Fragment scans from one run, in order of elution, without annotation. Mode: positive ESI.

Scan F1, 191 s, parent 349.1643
#;Product m/z;Rel. Int. [%]
1;349.165;100
2;347.177;9
3;347.163;8
4;299.102;5
5;267.145;5
6;249.043;4
7;241.139;5
8;207.098;6
9;196.086;6
10;195.137;4
11;193.086;4
12;181.059;9
13;158.110;4
14;149.062;6
15;148.082;4
16;147.044;4
17;111.075;4
18;107.080;4

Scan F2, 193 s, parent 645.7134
#;Product m/z;Rel. Int. [%]
1;644.019;19
2;643.338;17
3;455.147;13
4;417.159;14
5;365.139;13
6;343.091;12
7;337.107;100
8;335.180;30
9;333.135;14
10;321.129;11
11;181.047;13
12;177.109;20
13;149.058;17
14;147.115;13
15;144.073;14
16;143.063;11
17;133.082;18
18;89.056;14

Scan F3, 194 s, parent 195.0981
#;Product m/z;Rel. Int. [%]
1;195.097;100
2;193.096;5
3;185.080;3
4;179.105;3
5;177.147;4
6;167.069;4
7;159.120;7
8;154.076;4
9;125.093;4
10;101.056;3

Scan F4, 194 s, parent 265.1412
#;Product m/z;Rel. Int. [%]
1;265.140;100
2;263.056;7
3;258.989;12
4;249.121;10
5;241.128;7
6;241.052;9
7;235.101;9
8;234.121;10
9;212.110;12
10;194.103;7
11;193.092;8
12;188.068;8
13;172.994;7
14;146.973;8
15;109.061;7
16;99.039;9
17;98.973;8
18;97.025;7

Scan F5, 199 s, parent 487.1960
#;Product m/z;Rel. Int. [%]
1;485.239;9
2;485.181;6
3;484.247;6
4;423.226;5
5;326.147;19
6;325.192;5
7;325.143;100
8;312.138;4
9;286.173;4
10;262.115;9
11;261.109;33
12;251.161;13
13;249.140;6
14;245.158;6
15;227.173;5
16;191.070;6
17;177.047;5
18;133.078;4

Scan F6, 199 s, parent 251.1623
#;Product m/z;Rel. Int. [%]
1;251.159;100
2;247.100;7
3;245.068;8
4;244.121;14
5;243.108;8
6;240.943;8
7;233.151;18
8;233.118;8
9;232.143;10
10;229.100;10
11;223.063;9
12;222.051;7
13;191.118;9
14;182.046;7
15;178.059;7
16;163.063;7
17;113.110;8
18;93.065;8

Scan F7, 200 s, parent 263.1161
#;Product m/z;Rel. Int. [%]
1;263.118;24
2;261.109;100
3;139.034;5

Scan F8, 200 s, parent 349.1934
#;Product m/z;Rel. Int. [%]
1;349.198;100
2;347.185;18
3;347.141;7
4;331.188;8
5;321.186;5
6;299.084;6
7;291.146;8
8;291.125;8
9;287.078;5
10;238.093;8
11;233.090;5
12;206.082;7
13;190.095;9
14;175.075;8
15;171.119;5
16;167.088;5
17;163.076;11
18;133.099;6

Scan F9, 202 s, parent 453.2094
#;Product m/z;Rel. Int. [%]
1;453.208;60
2;451.266;100
3;450.255;6
4;433.264;7
5;393.216;8
6;335.182;13
7;333.207;5
8;309.166;8
9;296.096;6
10;290.150;4
11;251.111;4
12;235.092;5
13;211.137;5
14;151.069;6
15;137.063;4

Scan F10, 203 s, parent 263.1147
#;Product m/z;Rel. Int. [%]
1;263.116;25
2;261.108;100

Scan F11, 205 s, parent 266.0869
#;Product m/z;Rel. Int. [%]
1;254.024;35
2;253.018;100
3;235.004;14
4;226.065;11
5;212.985;30
6;209.116;13
7;209.029;22
8;200.986;17
9;198.074;12
10;182.971;27
11;164.071;10
12;163.073;42
13;156.089;10
14;141.125;13
15;121.059;15
16;120.953;10
17;105.029;31
18;105.020;23

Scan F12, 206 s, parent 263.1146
#;Product m/z;Rel. Int. [%]
1;263.116;25
2;261.109;100

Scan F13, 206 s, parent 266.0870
#;Product m/z;Rel. Int. [%]
1;263.124;11
2;254.018;32
3;253.015;100
4;251.020;31
5;249.182;14
6;249.149;24
7;228.099;11
8;209.025;15
9;205.014;13
10;200.985;13
11;199.051;17
12;189.022;11
13;177.048;12
14;163.072;26
15;155.104;12
16;106.039;11
17;105.031;48
18;99.077;12

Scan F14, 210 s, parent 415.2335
#;Product m/z;Rel. Int. [%]
1;415.236;100
2;413.239;13
3;379.245;10
4;379.151;6
5;297.154;8
6;287.020;6
7;235.135;10
8;227.126;16
9;219.105;6
10;189.111;18
11;175.110;7
12;171.102;11
13;155.115;6
14;149.056;8
15;125.093;25
16;121.094;5
17;113.057;5
18;95.046;6

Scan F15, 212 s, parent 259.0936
#;Product m/z;Rel. Int. [%]
1;259.145;1
2;259.094;100

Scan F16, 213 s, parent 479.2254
#;Product m/z;Rel. Int. [%]
1;479.228;72
2;477.330;14
3;477.282;100
4;476.272;14
5;463.291;10
6;366.089;10
7;309.097;11
8;295.087;12
9;295.056;9
10;268.184;12
11;267.162;10
12;267.122;11
13;259.097;12
14;251.154;13
15;173.129;10
16;137.095;14
17;123.029;10
18;100.042;12

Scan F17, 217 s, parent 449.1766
#;Product m/z;Rel. Int. [%]
1;449.178;100
2;447.262;7
3;447.233;6
4;429.246;6
5;411.231;7
6;393.225;2
7;351.221;2
8;334.097;2
9;333.096;6
10;291.114;2
11;245.140;4
12;241.145;9
13;227.129;2
14;193.121;2
15;175.116;2
16;143.101;2
17;133.111;2
18;133.064;5

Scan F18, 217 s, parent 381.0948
#;Product m/z;Rel. Int. [%]
1;381.094;100
2;379.236;12
3;379.210;9
4;334.204;9
5;296.165;6
6;287.215;6
7;249.163;6
8;234.079;15
9;233.078;61
10;223.134;6
11;223.053;6
12;217.194;6
13;209.029;7
14;189.044;5
15;187.027;6
16;175.100;6
17;167.117;5
18;95.083;6

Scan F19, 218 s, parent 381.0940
#;Product m/z;Rel. Int. [%]
1;381.091;100
2;379.213;25
3;379.172;14
4;371.169;10
5;369.017;9
6;345.213;10
7;334.247;10
8;305.163;11
9;304.168;12
10;299.136;10
11;276.110;11
12;275.151;10
13;242.103;9
14;235.155;10
15;233.070;17
16;207.068;9
17;152.101;10
18;143.111;10

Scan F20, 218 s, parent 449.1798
#;Product m/z;Rel. Int. [%]
1;449.179;100
2;447.325;2
3;447.275;7
4;447.236;5
5;433.259;1
6;430.245;2
7;429.250;4
8;351.210;2
9;349.208;1
10;333.090;5
11;297.141;2
12;249.148;2
13;241.138;1
14;229.071;2
15;225.149;2
16;163.077;1
17;131.084;1
18;125.092;2

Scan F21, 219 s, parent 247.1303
#;Product m/z;Rel. Int. [%]
1;247.132;100
2;237.082;4
3;235.045;7
4;234.109;8
5;233.066;6
6;228.138;5
7;226.089;4
8;215.023;4
9;207.106;7
10;204.113;5
11;203.055;5
12;139.105;5
13;131.082;5
14;115.104;4
15;109.098;7
16;106.947;4
17;105.029;5

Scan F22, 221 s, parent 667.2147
#;Product m/z;Rel. Int. [%]
1;354.104;23
2;353.100;100
3;338.107;13
4;337.105;55

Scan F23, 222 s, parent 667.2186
#;Product m/z;Rel. Int. [%]
1;665.427;5
2;665.371;7
3;395.196;4
4;355.119;4
5;354.105;17
6;353.100;100
7;339.114;5
8;338.107;6
9;337.194;6
10;337.104;38
11;334.187;4
12;143.086;5

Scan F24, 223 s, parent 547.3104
#;Product m/z;Rel. Int. [%]
1;545.355;42
2;545.310;22
3;545.245;20
4;529.309;14
5;511.287;19
6;411.276;10
7;403.192;10
8;402.225;10
9;401.205;10
10;387.202;21
11;373.224;23
12;355.210;15
13;338.110;19
14;337.105;100
15;261.111;12
16;245.136;21
17;227.126;21
18;139.072;9

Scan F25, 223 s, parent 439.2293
#;Product m/z;Rel. Int. [%]
1;439.231;100
2;437.249;43
3;436.279;29
4;403.244;8
5;352.223;8
6;312.131;19
7;311.157;8
8;295.125;11
9;286.117;8
10;285.028;12
11;266.106;8
12;258.099;8
13;250.958;8
14;235.135;8
15;235.076;9
16;233.075;10
17;186.049;9
18;180.086;8

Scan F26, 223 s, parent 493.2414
#;Product m/z;Rel. Int. [%]
1;493.240;100
2;491.297;8
3;491.252;5
4;490.271;3
5;482.235;2
6;461.060;2
7;387.078;2
8;385.248;2
9;382.239;2
10;348.958;2
11;321.176;2
12;314.171;2
13;299.134;2
14;298.129;2
15;291.151;2
16;277.222;2
17;275.155;2
18;165.079;2

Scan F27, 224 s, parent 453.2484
#;Product m/z;Rel. Int. [%]
1;453.245;100
2;451.276;18
3;451.230;11
4;437.222;7
5;435.257;5
6;433.067;4
7;408.155;4
8;407.234;5
9;397.310;5
10;387.205;5
11;335.234;5
12;325.164;5
13;227.126;6
14;171.105;6
15;163.111;4
16;153.097;4
17;149.085;4
18;125.090;4

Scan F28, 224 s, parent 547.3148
#;Product m/z;Rel. Int. [%]
1;545.352;31
2;545.306;19
3;545.280;17
4;544.322;9
5;529.302;16
6;511.351;12
7;429.270;10
8;415.236;10
9;411.286;10
10;373.229;9
11;369.225;17
12;369.193;11
13;353.098;11
14;341.196;14
15;338.109;32
16;337.107;100
17;247.100;10
18;231.123;9

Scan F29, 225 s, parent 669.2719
#;Product m/z;Rel. Int. [%]
1;669.273;100
2;667.361;5
3;610.255;6
4;609.253;14
5;550.232;6
6;549.249;6
7;490.219;2
8;489.214;2
9;354.103;2
10;353.095;14
11;352.174;2
12;345.122;2
13;338.110;5
14;337.199;2
15;337.106;17
16;227.141;6
17;185.135;3
18;169.100;3

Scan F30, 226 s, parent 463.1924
#;Product m/z;Rel. Int. [%]
1;463.194;100
2;461.332;2
3;461.288;5
4;461.244;4
5;461.201;3
6;429.294;2
7;387.282;2
8;349.149;2
9;348.208;2
10;347.109;3
11;305.140;3
12;260.147;2
13;225.117;3
14;225.048;2
15;213.122;3
16;199.026;2
17;151.110;3
18;127.108;2

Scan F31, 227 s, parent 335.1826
#;Product m/z;Rel. Int. [%]
1;335.184;100
2;333.196;38
3;333.167;23
4;295.999;8
5;279.227;18
6;279.178;6
7;258.085;8
8;256.125;6
9;245.165;7
10;243.166;7
11;242.148;7
12;237.184;9
13;236.085;7
14;211.093;7
15;204.054;7
16;143.087;7
17;123.113;8
18;109.097;7

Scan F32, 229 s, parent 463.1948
#;Product m/z;Rel. Int. [%]
1;463.194;100
2;461.279;7
3;461.219;4
4;460.322;3
5;460.286;3
6;369.194;3
7;347.113;3
8;325.165;3
9;293.055;3
10;283.118;3
11;268.142;3
12;251.124;3
13;221.161;2
14;177.124;3
15;149.055;4
16;137.058;3
17;99.043;2
18;97.064;2

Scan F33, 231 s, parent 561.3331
#;Product m/z;Rel. Int. [%]
1;559.329;71
2;545.348;24
3;543.321;31
4;506.355;26
5;445.261;27
6;401.220;33
7;378.235;24
8;373.219;64
9;369.222;56
10;355.215;31
11;337.106;24
12;323.185;28
13;319.180;33
14;316.293;63
15;266.130;29
16;234.071;24
17;227.128;100
18;189.116;27

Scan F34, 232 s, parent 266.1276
#;Product m/z;Rel. Int. [%]
1;245.032;80
2;243.157;60
3;240.104;37
4;237.067;35
5;219.072;45
6;219.050;97
7;210.065;100
8;208.994;52
9;183.125;35
10;182.029;35
11;176.063;67
12;167.964;45
13;157.012;43
14;154.001;93
15;145.083;73
16;140.003;68
17;95.085;42
18;81.067;42

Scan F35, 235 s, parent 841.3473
#;Product m/z;Rel. Int. [%]
1;841.347;100
2;839.361;2
3;837.458;2
4;816.330;2
5;783.317;2
6;782.315;4
7;781.325;9
8;772.895;2
9;740.042;2
10;722.304;2
11;721.302;7
12;675.411;2
13;661.275;3
14;598.053;2
15;399.216;2
16;339.198;2
17;307.191;2
18;279.173;3

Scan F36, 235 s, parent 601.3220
#;Product m/z;Rel. Int. [%]
1;599.400;15
2;599.339;63
3;598.331;100
4;584.314;55
5;583.312;92
6;583.274;27
7;414.220;18
8;413.223;65
9;397.220;25
10;365.131;46
11;337.101;29
12;291.218;14
13;261.107;16
14;228.130;16
15;227.124;48
16;189.124;18
17;171.105;15
18;117.090;22

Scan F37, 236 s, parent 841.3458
#;Product m/z;Rel. Int. [%]
1;841.347;100
2;839.431;1
3;783.331;2
4;782.329;6
5;781.323;19
6;723.305;2
7;722.309;3
8;721.332;3
9;721.291;2
10;721.233;1
11;663.281;1
12;662.287;1
13;559.293;1
14;541.238;1
15;481.234;1
16;339.195;1
17;280.177;1
18;196.123;1

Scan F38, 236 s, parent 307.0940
#;Product m/z;Rel. Int. [%]
1;307.095;100
2;305.170;5
3;283.095;4
4;269.270;5
5;263.081;9
6;245.105;3
7;245.073;10
8;236.097;3
9;233.067;3
10;230.120;4
11;227.060;7
12;226.050;4
13;221.112;6
14;195.099;5
15;149.012;4
16;136.108;3
17;99.075;4
18;97.102;3

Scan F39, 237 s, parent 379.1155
#;Product m/z;Rel. Int. [%]
1;379.117;100
2;377.229;16
3;342.215;8
4;331.224;7
5;330.184;10
6;321.859;8
7;283.149;9
8;274.186;8
9;272.151;17
10;264.032;11
11;250.087;9
12;222.125;9
13;211.063;8
14;165.131;8
15;159.109;7
16;151.063;9
17;97.058;10
18;81.064;9

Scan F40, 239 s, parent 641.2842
#;Product m/z;Rel. Int. [%]
1;641.287;100
2;639.379;7
3;639.333;17
4;639.283;9
5;638.388;5
6;623.313;7
7;471.189;10
8;471.116;5
9;469.130;4
10;453.184;11
11;415.252;5
12;405.189;6
13;293.204;7
14;263.085;13
15;231.053;5
16;227.061;5
17;185.116;4
18;105.053;5

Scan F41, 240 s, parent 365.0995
#;Product m/z;Rel. Int. [%]
1;365.100;100
2;363.266;2
3;363.213;4
4;363.178;3
5;308.050;2
6;307.217;2
7;293.227;3
8;273.099;2
9;255.068;7
10;227.092;2
11;211.096;3
12;209.149;3
13;180.989;12
14;169.114;2
15;162.102;2
16;152.989;3
17;143.106;2
18;107.083;2

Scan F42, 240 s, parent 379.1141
#;Product m/z;Rel. Int. [%]
1;379.115;100
2;377.231;12
3;377.199;7
4;332.222;8
5;332.142;8
6;330.165;6
7;288.119;8
8;281.241;10
9;271.103;7
10;269.166;8
11;240.078;6
12;239.161;6
13;234.159;8
14;201.117;7
15;187.113;7
16;149.061;11
17;119.947;8
18;99.046;8

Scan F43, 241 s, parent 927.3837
#;Product m/z;Rel. Int. [%]
1;927.384;100
2;878.307;1
3;869.367;3
4;868.360;5
5;867.358;17
6;867.262;1
7;808.332;2
8;807.338;7
9;747.327;2
10;687.293;1
11;627.275;2
12;567.237;1
13;509.311;2
14;509.213;1
15;507.234;1
16;437.192;3
17;365.210;1
18;305.190;1

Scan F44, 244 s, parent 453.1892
#;Product m/z;Rel. Int. [%]
1;453.193;100
2;451.264;12
3;418.312;5
4;387.191;4
5;295.225;5
6;281.180;5
7;279.164;4
8;260.150;4
9;257.020;4
10;255.180;5
11;237.188;4
12;233.115;4
13;173.962;4
14;173.064;4
15;163.071;4
16;149.047;4
17;131.084;6
18;83.045;5

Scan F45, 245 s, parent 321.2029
#;Product m/z;Rel. Int. [%]
1;319.268;48
2;305.213;48
3;305.176;47
4;279.094;67
5;276.130;48
6;269.116;74
7;267.118;53
8;252.081;45
9;222.055;45
10;200.094;61
11;197.077;55
12;167.111;45
13;161.988;45
14;161.061;65
15;151.094;50
16;151.074;67
17;145.082;100
18;145.067;59

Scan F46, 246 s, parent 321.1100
#;Product m/z;Rel. Int. [%]
1;321.109;100
2;319.214;6
3;319.188;6
4;313.690;5
5;286.980;6
6;283.122;6
7;259.168;8
8;247.173;7
9;247.152;10
10;207.097;6
11;199.131;6
12;177.130;5
13;149.130;7
14;145.084;7
15;133.063;8
16;131.097;6
17;125.091;6
18;99.076;7

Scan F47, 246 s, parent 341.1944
#;Product m/z;Rel. Int. [%]
1;341.193;100
2;339.248;20
3;339.105;7
4;325.195;9
5;285.126;8
6;270.129;9
7;269.138;6
8;253.017;5
9;249.166;4
10;191.148;7
11;164.079;7
12;163.073;34
13;155.103;5
14;151.109;5
15;149.057;5
16;147.026;6
17;105.035;8
18;95.082;7

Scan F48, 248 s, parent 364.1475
#;Product m/z;Rel. Int. [%]
1;362.228;40
2;359.141;46
3;343.668;29
4;341.128;100
5;327.269;22
6;323.123;33
7;316.227;33
8;277.188;20
9;245.054;26
10;237.109;29
11;201.164;20
12;172.939;34
13;171.091;26
14;163.072;43
15;152.990;21
16;149.056;21
17;136.915;22
18;113.966;21

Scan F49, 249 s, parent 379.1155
#;Product m/z;Rel. Int. [%]
1;379.116;100
2;377.307;14
3;377.228;13
4;361.226;5
5;360.261;6
6;345.239;7
7;319.160;6
8;289.110;5
9;278.185;6
10;201.144;5
11;195.099;7
12;184.104;6
13;159.073;5
14;157.132;6
15;151.071;9
16;139.108;7
17;111.957;7
18;99.044;5

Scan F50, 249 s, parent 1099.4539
#;Product m/z;Rel. Int. [%]
1;1099.456;100
2;1041.431;2
3;1040.433;4
4;1039.443;6
5;981.445;2
6;980.429;2
7;979.405;4
8;919.386;2
9;859.366;2
10;699.185;2
11;679.295;1
12;599.255;1
13;575.374;1
14;537.275;1
15;477.227;2
16;417.241;1
17;183.119;1
18;175.106;1

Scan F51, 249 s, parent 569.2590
#;Product m/z;Rel. Int. [%]
1;569.256;100
2;567.350;14
3;567.304;16
4;567.236;15
5;566.352;17
6;566.314;16
7;509.234;10
8;386.134;10
9;337.110;24
10;312.149;14
11;311.149;18
12;269.136;12
13;251.129;20
14;197.121;9
15;191.108;25
16;149.058;11
17;106.072;11
18;99.076;10

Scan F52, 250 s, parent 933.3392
#;Product m/z;Rel. Int. [%]
1;637.234;8
2;621.227;10
3;620.228;37
4;619.224;100
5;469.047;8

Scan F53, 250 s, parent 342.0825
#;Product m/z;Rel. Int. [%]
1;342.082;14
2;340.115;4
3;286.030;4
4;285.026;15
5;284.030;16
6;283.026;88
7;281.032;11
8;267.017;10
9;265.016;20
10;238.998;20
11;220.986;6
12;212.985;10
13;163.072;11
14;150.061;11
15;149.057;100
16;106.033;5
17;105.029;91

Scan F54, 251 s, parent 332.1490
#;Product m/z;Rel. Int. [%]
1;150.060;11
2;149.057;100
3;105.030;8

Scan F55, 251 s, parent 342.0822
#;Product m/z;Rel. Int. [%]
1;342.082;18
2;340.110;4
3;287.021;4
4;285.026;8
5;284.031;14
6;283.026;88
7;267.015;7
8;265.014;14
9;238.999;18
10;220.988;7
11;212.984;5
12;200.983;5
13;163.074;11
14;150.060;8
15;149.057;100
16;106.033;8
17;105.030;81

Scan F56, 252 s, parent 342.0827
#;Product m/z;Rel. Int. [%]
1;342.087;10
2;340.119;7
3;285.026;18
4;284.029;7
5;283.026;74
6;281.032;12
7;267.014;11
8;265.013;11
9;239.000;18
10;220.987;9
11;212.983;7
12;182.971;7
13;163.074;19
14;150.062;13
15;149.056;100
16;106.033;8
17;105.029;81

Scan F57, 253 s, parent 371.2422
#;Product m/z;Rel. Int. [%]
1;371.242;100
2;353.207;3
3;352.258;3
4;335.281;3
5;319.104;4
6;299.106;3
7;263.080;4
8;246.143;3
9;244.925;3
10;227.125;4
11;207.091;3
12;189.113;8
13;171.106;7
14;149.056;18
15;137.100;3
16;127.107;10
17;109.098;3
18;99.075;3

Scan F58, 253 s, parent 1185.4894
#;Product m/z;Rel. Int. [%]
1;1185.490;100
2;1128.837;1
3;1126.469;5
4;1125.477;7
5;1067.486;1
6;1066.452;2
7;1065.450;2
8;1007.426;1
9;1006.441;2
10;1005.417;2
11;946.415;1
12;945.434;1
13;945.377;1
14;886.395;1
15;503.278;1
16;383.255;2
17;246.137;1
18;233.131;2

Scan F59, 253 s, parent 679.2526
#;Product m/z;Rel. Int. [%]
1;677.443;8
2;366.136;27
3;365.225;5
4;365.136;100
5;363.116;8
6;338.107;15
7;337.103;56

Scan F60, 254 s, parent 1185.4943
#;Product m/z;Rel. Int. [%]
1;1185.490;100
2;1127.510;1
3;1126.912;1
4;1126.470;4
5;1125.468;8
6;1125.401;3
7;1067.445;2
8;1066.456;2
9;1065.442;3
10;1006.444;2
11;1005.414;1
12;945.397;2
13;885.390;2
14;825.366;1
15;581.304;1
16;363.057;1
17;260.133;1
18;212.122;1

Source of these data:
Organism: Homo sapiens
Instrument: maXis
Sample: clinical group: healthy; material: skin
Data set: DrugMetabolism
